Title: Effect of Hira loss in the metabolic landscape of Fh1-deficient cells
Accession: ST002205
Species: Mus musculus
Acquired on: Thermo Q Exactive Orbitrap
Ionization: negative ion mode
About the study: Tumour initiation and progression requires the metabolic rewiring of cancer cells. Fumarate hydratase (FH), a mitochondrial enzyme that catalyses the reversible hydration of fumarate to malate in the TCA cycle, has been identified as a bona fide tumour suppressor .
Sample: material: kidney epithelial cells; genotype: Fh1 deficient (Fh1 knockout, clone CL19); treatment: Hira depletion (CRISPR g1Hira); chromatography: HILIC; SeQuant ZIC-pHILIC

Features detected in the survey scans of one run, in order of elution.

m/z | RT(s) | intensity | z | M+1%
499.053 | 539 | 9.2e5 | 1 | 12
271.005 | 539 | 6.4e5 | - | -
624.068 | 539 | 3.5e5 | - | -
164.000 | 539 | 2.4e5 | - | -
106.981 | 539 | 1.8e5 | - | -
881.169 | 539 | 1.2e5 | - | -
507.129 | 539 | 1.2e5 | - | -
111.947 | 539 | 9.7e4 | - | -
79.956 | 540 | 5.3e5 | - | -
749.082 | 540 | 2.2e5 | - | -
297.048 | 540 | 1.9e5 | - | -
756.155 | 540 | 1.6e5 | - | -
194.083 | 540 | 1.1e5 | - | -
374.037 | 540 | 1.0e5 | - | -
79.957 | 542 | 6.0e5 | - | -
631.142 | 542 | 3.7e5 | - | -
125.005 | 543 | 8.0e5 | - | -
506.126 | 543 | 6.1e5 | - | -
124.002 | 543 | 4.9e5 | - | -
306.067 | 543 | 3.0e5 | - | -
286.061 | 543 | 2.1e5 | - | -
505.108 | 543 | 1.2e5 | - | -
216.036 | 544 | 4.8e5 | - | -
436.160 | 544 | 4.0e5 | - | -
328.118 | 544 | 2.2e5 | - | -
136.863 | 544 | 1.5e5 | - | -
123.994 | 544 | 1.1e5 | - | -
87.045 | 545 | 1.0e6 | - | -
85.029 | 545 | 4.2e5 | - | -
80.965 | 545 | 3.6e5 | - | -
306.087 | 545 | 1.9e5 | - | -
125.014 | 545 | 1.1e5 | - | -
135.971 | 546 | 2.3e5 | - | -
199.098 | 546 | 1.7e5 | - | -
763.228 | 546 | 1.6e5 | - | -
243.985 | 546 | 1.2e5 | - | -
166.023 | 546 | 1.1e5 | - | -
152.044 | 546 | 8.7e4 | - | -
227.093 | 547 | 3.5e5 | - | -
239.093 | 547 | 2.0e5 | - | -
